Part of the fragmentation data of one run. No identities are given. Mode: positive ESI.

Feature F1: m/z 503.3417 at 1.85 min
strong (>30%): 503.337
medium (5-30%): 122.071 382.280 460.249 486.294
weak (<5%): 59.063 89.068 133.100 177.110 338.205 340.295 406.350 406.375 423.373 442.245 443.255 444.253 486.322

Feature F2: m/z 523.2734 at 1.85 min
strong (>30%): 184.072 505.348
medium (5-30%): 59.064 104.108 105.111 185.074
weak (<5%): 86.098 125.000 504.336 521.678

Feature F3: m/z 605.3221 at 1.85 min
strong (>30%): 605.325
medium (5-30%): 59.063 545.216
weak (<5%): 88.114 104.104 119.090 301.150 454.293 508.436 546.375 588.419

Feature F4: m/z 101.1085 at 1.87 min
strong (>30%): 59.063 101.108
medium (5-30%): 60.048
weak (<5%): 60.082

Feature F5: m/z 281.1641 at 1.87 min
strong (>30%): 149.023 150.025 151.028 281.165
medium (5-30%): 121.027 206.088 207.090
weak (<5%): 65.040 122.035 123.033 155.077 161.002 205.081

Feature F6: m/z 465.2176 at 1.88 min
strong (>30%): 235.149 331.146
medium (5-30%): 59.063 102.125 119.086 197.071 220.121 223.147 225.068 237.160 281.105 313.133 465.214
weak (<5%): 104.992 131.084 167.058 249.167 299.126

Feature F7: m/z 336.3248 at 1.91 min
strong (>30%): 151.095 319.289 336.323
medium (5-30%): 89.060 301.289
weak (<5%): 67.056 69.071 81.071 83.087 95.085 109.101 121.100 123.115 133.085 133.099 135.118 169.157 240.232

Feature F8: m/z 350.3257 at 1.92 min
strong (>30%): 333.302
medium (5-30%): 71.086 85.103 151.097 237.156 249.161 267.106 267.134 333.252
weak (<5%): 57.072 98.983 133.090 227.206 266.181 274.187 332.252

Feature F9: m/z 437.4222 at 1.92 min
strong (>30%): 437.422
medium (5-30%): 217.052 261.039 294.274 377.127 420.392
weak (<5%): 59.060 139.133 144.146 160.986 229.004 261.024 279.059 295.178 336.326 377.207 378.247 420.416

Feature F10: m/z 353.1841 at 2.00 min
strong (>30%): 336.316 353.188
medium (5-30%): 95.086 301.288 319.298
weak (<5%): 67.055 81.071 83.052 109.103 123.117 135.116 147.118 159.021 212.193 215.081 297.130 308.299 335.290

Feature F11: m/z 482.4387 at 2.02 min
strong (>30%): 283.175 465.378
medium (5-30%): 89.060 133.085 177.111
weak (<5%): 195.121 239.148

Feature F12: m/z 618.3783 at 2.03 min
strong (>30%): 618.377
medium (5-30%): 88.112
weak (<5%): 119.086 531.274

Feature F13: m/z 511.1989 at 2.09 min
strong (>30%): 184.072 455.134 493.346 511.200
medium (5-30%): 104.108 185.076
weak (<5%): 86.097 105.112 434.273

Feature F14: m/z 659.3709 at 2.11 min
strong (>30%): 129.102 659.367
medium (5-30%): 87.057 642.503
weak (<5%): 128.115 129.138 133.084 460.268 553.242 599.278 599.362

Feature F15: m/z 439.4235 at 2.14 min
strong (>30%): 239.149 240.152 422.356
medium (5-30%): 88.113 89.061 133.086 134.089 177.114
weak (<5%): 90.064 151.096 178.115 195.122 421.350

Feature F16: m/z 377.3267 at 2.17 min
strong (>30%): 195.121 256.963 321.032 377.322
medium (5-30%): 89.060 133.083 133.092 147.019 151.097 177.112 217.054 261.038 261.055 295.195 317.007 317.033
weak (<5%): 241.061 335.188

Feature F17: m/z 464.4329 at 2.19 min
strong (>30%): 464.435
medium (5-30%): 88.112 303.231 321.298
weak (<5%): 171.141 292.298 298.092 320.291 321.238 411.299 431.092 446.295 447.117 447.303 447.317 447.387 447.400 447.422

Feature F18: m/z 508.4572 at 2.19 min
strong (>30%): 379.090 435.156 491.221 508.458
medium (5-30%): 88.111 147.018 323.037 343.197 378.086 434.152 490.225
weak (<5%): 59.059 322.037 377.091 378.118 434.171 435.235 467.365

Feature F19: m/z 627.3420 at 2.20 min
strong (>30%): 627.345
medium (5-30%): 97.078 610.270
weak (<5%): 89.057 219.170 219.181 220.183 301.136 301.153 349.076 554.210 567.116 567.224 609.437 610.380

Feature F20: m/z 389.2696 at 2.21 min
strong (>30%): 149.023 389.275
medium (5-30%): 69.071 129.052 130.056 167.036 279.162 344.325 348.260 372.275 372.307 372.329
weak (<5%): 89.056 111.120 157.093 263.006 348.239 372.238

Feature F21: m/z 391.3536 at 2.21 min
strong (>30%): 149.023
medium (5-30%): 59.063 167.034 279.159 391.349
weak (<5%): 57.073 71.088 113.131 167.000

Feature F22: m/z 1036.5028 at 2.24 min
strong (>30%): 531.253 531.275 548.295 548.320 976.408 1036.503
medium (5-30%): 119.086 397.220
weak (<5%): 307.117 589.325

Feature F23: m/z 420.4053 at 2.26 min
strong (>30%): 171.137
medium (5-30%): 88.113 313.000 325.044 367.336 379.209 385.231 385.324 385.353 402.386 403.253 403.290 403.313 420.407
weak (<5%): 121.102 319.204 335.203 402.334

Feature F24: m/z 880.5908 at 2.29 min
strong (>30%): 531.273
medium (5-30%): 119.083 333.298 350.332 397.202 411.182 531.313 546.351 548.294 548.315 820.541 820.576 836.380 862.514 862.556 863.586
weak (<5%): 580.553 863.628

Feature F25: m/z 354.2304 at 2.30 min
strong (>30%): 295.196 354.231
medium (5-30%): 133.099 287.242 296.201 319.217 319.265 319.298 336.256 336.317 336.336 337.312 337.333
weak (<5%): 103.077 161.130 313.168 336.235 337.230

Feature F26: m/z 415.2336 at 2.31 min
strong (>30%): 295.194
medium (5-30%): 119.086 355.218 397.311
weak (<5%): 285.183 296.200 379.299 398.294

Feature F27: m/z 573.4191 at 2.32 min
strong (>30%): 573.417
medium (5-30%): 453.177 453.204 513.223
weak (<5%): 217.050 256.965 261.038 261.051 279.045 279.157 295.155 295.189 295.285 317.178 317.199 426.335

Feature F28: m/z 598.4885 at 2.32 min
strong (>30%): 598.488
medium (5-30%): 273.244 580.515 581.238 581.460
weak (<5%): 85.102 141.166 175.135 185.190 191.135 229.214 331.270 331.290 337.322 337.331 389.332 557.441 557.467

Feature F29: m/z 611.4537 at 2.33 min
strong (>30%): 295.194 551.437
medium (5-30%): 333.240 355.214 506.361 524.354 524.378 551.259 551.294
weak (<5%): 313.203 317.117 333.164 333.171 355.238 356.070 551.112 551.319 551.330

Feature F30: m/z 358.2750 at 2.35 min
strong (>30%): 341.093 358.276
medium (5-30%): 59.064 254.285 256.962 269.235 312.268 340.361 341.245
weak (<5%): 185.103 228.092 229.044 243.115 243.249 299.195 317.024 323.294 341.154

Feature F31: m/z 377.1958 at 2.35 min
strong (>30%): 256.963 295.194 377.200
medium (5-30%): 195.122 217.053 261.033 261.052 313.197 317.180 336.214
weak (<5%): 98.971 151.100 197.078 335.176 342.295

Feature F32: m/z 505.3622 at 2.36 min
strong (>30%): 505.362
medium (5-30%): 59.063
weak (<5%): 143.154 174.124 213.109 470.341 470.380 488.331

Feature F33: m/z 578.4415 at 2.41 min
strong (>30%): 300.291
medium (5-30%): 282.273 533.260 561.343
weak (<5%): 119.084 279.149 301.147 437.322 518.068

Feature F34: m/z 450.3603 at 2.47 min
strong (>30%): 379.298 397.310
medium (5-30%): 351.278 415.317 433.150 433.327 450.354
weak (<5%): 59.062 145.101 173.093 321.033 341.284 351.307

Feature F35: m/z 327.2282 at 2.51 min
strong (>30%): 327.226
weak (<5%): 62.062 98.985 152.062 174.991 215.023 228.091 250.999 251.054 309.153 309.279 310.282

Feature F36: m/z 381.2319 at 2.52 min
strong (>30%): 321.209
medium (5-30%): 381.226
weak (<5%): 102.127 322.206 363.309

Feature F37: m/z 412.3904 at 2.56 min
strong (>30%): 59.062 412.393
weak (<5%): 134.069 183.116 227.131 376.323 395.290

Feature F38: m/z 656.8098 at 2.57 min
strong (>30%): 583.247 637.305 639.311
medium (5-30%): 527.184 581.242 582.243 640.309 654.330 656.809
weak (<5%): 337.023 393.084 525.180 526.182 584.254 638.312

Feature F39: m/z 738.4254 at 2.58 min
strong (>30%): 738.415
medium (5-30%): 102.127 581.244 637.302
weak (<5%): 101.106 102.091 393.079 525.164 525.190 659.281 736.063

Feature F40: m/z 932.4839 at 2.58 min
strong (>30%): 637.305 654.333
medium (5-30%): 581.242 932.483

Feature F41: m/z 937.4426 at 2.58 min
strong (>30%): 301.141 659.286 937.437
medium (5-30%): 637.311
weak (<5%): 583.386 638.309 654.333

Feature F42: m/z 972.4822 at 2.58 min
strong (>30%): 637.303 654.331
medium (5-30%): 581.242 638.308 972.482
weak (<5%): 525.175 655.338

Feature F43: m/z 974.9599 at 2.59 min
strong (>30%): 637.304 659.286 974.959
medium (5-30%): 581.242 638.311 639.310 654.330 660.289
weak (<5%): 525.182 640.311 655.331 966.447

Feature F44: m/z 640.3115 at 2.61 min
strong (>30%): 584.248 640.316
medium (5-30%): 527.183 528.192 583.247
weak (<5%): 338.032 339.026 340.019 394.091 395.094 396.093 471.122 472.126 623.311

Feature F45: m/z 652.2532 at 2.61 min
strong (>30%): 635.289
medium (5-30%): 184.075 579.230 637.302
weak (<5%): 133.089 321.195 493.151 581.233 617.452 644.344

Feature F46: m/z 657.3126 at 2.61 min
strong (>30%): 640.314
medium (5-30%): 583.248 584.251 637.305 638.307 639.310
weak (<5%): 527.185 528.190 581.244 582.246 654.334 655.344

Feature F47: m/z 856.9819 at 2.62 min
strong (>30%): 637.303 659.281
medium (5-30%): 581.233 638.310 654.328 656.807 856.970
weak (<5%): 581.254 640.316 648.307 654.363 655.334 657.324 660.285 660.306

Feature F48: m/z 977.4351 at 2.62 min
strong (>30%): 659.285 977.434
medium (5-30%): 660.292
weak (<5%): 638.315 639.306

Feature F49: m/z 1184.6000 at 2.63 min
strong (>30%): 531.274 1184.603
medium (5-30%): 397.201 548.300 637.307
weak (<5%): 119.086 411.182

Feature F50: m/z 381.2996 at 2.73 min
strong (>30%): 363.305 381.304
medium (5-30%): 102.129 195.114 223.149 271.240 289.253 321.212
weak (<5%): 103.130 121.102 135.119 145.103 157.101 205.194 209.131 211.145 247.245 364.353

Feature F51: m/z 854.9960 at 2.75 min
strong (>30%): 637.286 637.317 638.314 654.337 659.288 735.279
medium (5-30%): 553.248 553.270 581.230 581.247 654.837 654.850 655.331 793.154 795.205 795.263 795.317 837.461

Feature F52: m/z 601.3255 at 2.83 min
strong (>30%): 601.331
medium (5-30%): 71.062
weak (<5%): 133.089 285.171 409.096 415.261 416.248 416.269 471.231 539.236

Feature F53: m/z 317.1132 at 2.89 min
strong (>30%): 317.117
medium (5-30%): 256.961
weak (<5%): 98.975 102.088 216.094 275.166 282.251

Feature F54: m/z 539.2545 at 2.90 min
strong (>30%): 539.258
medium (5-30%): 159.081 175.015 483.182 483.206
weak (<5%): 107.046 117.068 131.049 131.088 141.078 144.062 147.076 184.078 231.079 253.117 253.126 479.263 521.393

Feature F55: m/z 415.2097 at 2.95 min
strong (>30%): 119.085 351.308 379.304 380.292 387.328 397.309 397.331
medium (5-30%): 107.082 159.116 191.101 199.146 213.127 227.142 253.188 295.194 356.298 369.290 369.309

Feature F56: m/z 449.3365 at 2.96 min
strong (>30%): 59.063 449.341
medium (5-30%): 386.348 413.330 414.345
weak (<5%): 88.113 97.068 107.085 171.155 223.061 322.314 368.345 385.366 407.235 408.308 414.304 414.325 431.376

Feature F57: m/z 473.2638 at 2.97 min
strong (>30%): 88.112 473.266
medium (5-30%): 59.062
weak (<5%): 88.077 455.400

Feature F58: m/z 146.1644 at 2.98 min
strong (>30%): 72.082 146.165
medium (5-30%): 84.082 112.112 129.138
weak (<5%): 58.067 75.093 104.991

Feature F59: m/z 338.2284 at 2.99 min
strong (>30%): 59.064 60.080
medium (5-30%): 60.066 195.071 213.129 237.127 297.138 321.189
weak (<5%): 60.054 149.020 170.089 255.137 255.164 280.104

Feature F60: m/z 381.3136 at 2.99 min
strong (>30%): 363.304 381.312
medium (5-30%): 102.125 194.106 209.132 223.145 227.144 251.176
weak (<5%): 103.133 167.077 179.082 195.117 211.153 215.145 229.160 237.158 241.149 241.169

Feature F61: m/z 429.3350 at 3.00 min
strong (>30%): 429.332
medium (5-30%): 383.327
weak (<5%): 59.064 88.115 295.204 327.276 376.375 411.303

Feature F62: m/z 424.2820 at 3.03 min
strong (>30%): 237.147 424.281
medium (5-30%): 266.154 389.330 407.346 422.273
weak (<5%): 96.990 222.128 239.151 282.144 315.272 323.217 331.280 364.159 378.261 407.246 422.252 422.298

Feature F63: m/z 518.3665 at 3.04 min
strong (>30%): 159.065 381.295 441.312 518.364
medium (5-30%): 132.135 132.143 265.263 381.326 441.341 483.377 501.340 501.361
weak (<5%): 132.113 133.103 324.220

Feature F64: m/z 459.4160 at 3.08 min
strong (>30%): 74.098 301.135
medium (5-30%): 59.064 74.061 88.111 424.340 424.383 442.278 442.319
weak (<5%): 442.342

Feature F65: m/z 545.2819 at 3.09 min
strong (>30%): 183.038 228.998 435.152 435.172 545.282
medium (5-30%): 122.070 160.098 301.145 327.160 424.331

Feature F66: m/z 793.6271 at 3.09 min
strong (>30%): 408.308
medium (5-30%): 59.063 221.173 250.176 266.164 362.325 406.280 406.301 408.333 634.480
weak (<5%): 149.023 220.161 334.317 362.301 386.324 598.347 730.451

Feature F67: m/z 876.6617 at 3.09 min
strong (>30%): 876.650
medium (5-30%): 577.503 603.545
weak (<5%): 177.112 184.065 265.249 313.316 576.497 577.530 603.510 604.538 755.567 818.510 858.460 858.537 858.576 859.634 873.788

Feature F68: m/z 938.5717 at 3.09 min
strong (>30%): 250.172 408.309 531.278 553.255
medium (5-30%): 220.173 266.165 301.136 362.298 553.227 660.313 660.339
weak (<5%): 222.185 250.197 266.181 391.288

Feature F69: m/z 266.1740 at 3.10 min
strong (>30%): 149.029 150.023 224.143 231.088 231.115
medium (5-30%): 79.053 123.082 231.138

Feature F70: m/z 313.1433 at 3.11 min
strong (>30%): 91.055 149.022 205.085
medium (5-30%): 212.094 253.253 271.930 281.246 296.171
weak (<5%): 59.061 65.042 121.024 135.121 161.128 239.059 263.235 269.049 295.209 295.222

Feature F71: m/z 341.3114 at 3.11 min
strong (>30%): 59.062 91.056 152.061 165.072 228.091 229.047 301.138
medium (5-30%): 117.017 130.933 155.138 167.086 214.953 240.125 240.190 281.251 283.163

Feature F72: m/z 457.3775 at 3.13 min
strong (>30%): 323.226 439.328
medium (5-30%): 59.060 59.067 198.982 395.292 397.295 416.271 440.206

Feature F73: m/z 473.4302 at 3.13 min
strong (>30%): 59.063 88.113 413.268
medium (5-30%): 195.090 301.147 309.203 310.212 340.294 369.234 413.230 420.218 437.322 438.317 455.279 455.354 455.371 456.340
weak (<5%): 399.215

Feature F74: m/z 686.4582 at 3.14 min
strong (>30%): 391.285
medium (5-30%): 149.023 167.035 205.092 221.177 250.176 279.158 408.313 669.521 686.455
weak (<5%): 113.137 172.033 261.150 266.161 356.080 433.252 651.414 651.449

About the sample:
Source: Homo sapiens
Study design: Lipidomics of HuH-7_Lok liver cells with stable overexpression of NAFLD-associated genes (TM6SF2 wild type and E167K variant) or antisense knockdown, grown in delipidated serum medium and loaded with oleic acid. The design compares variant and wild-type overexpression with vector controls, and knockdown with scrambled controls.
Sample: material: cells; treatment: BSA-oleic acid; medium: delipidated serum DMEM; dose: 200 uM; time: 24 hours; genotype: mock; strain: HuH-7_Lok; method: positive mode QTOF
Project: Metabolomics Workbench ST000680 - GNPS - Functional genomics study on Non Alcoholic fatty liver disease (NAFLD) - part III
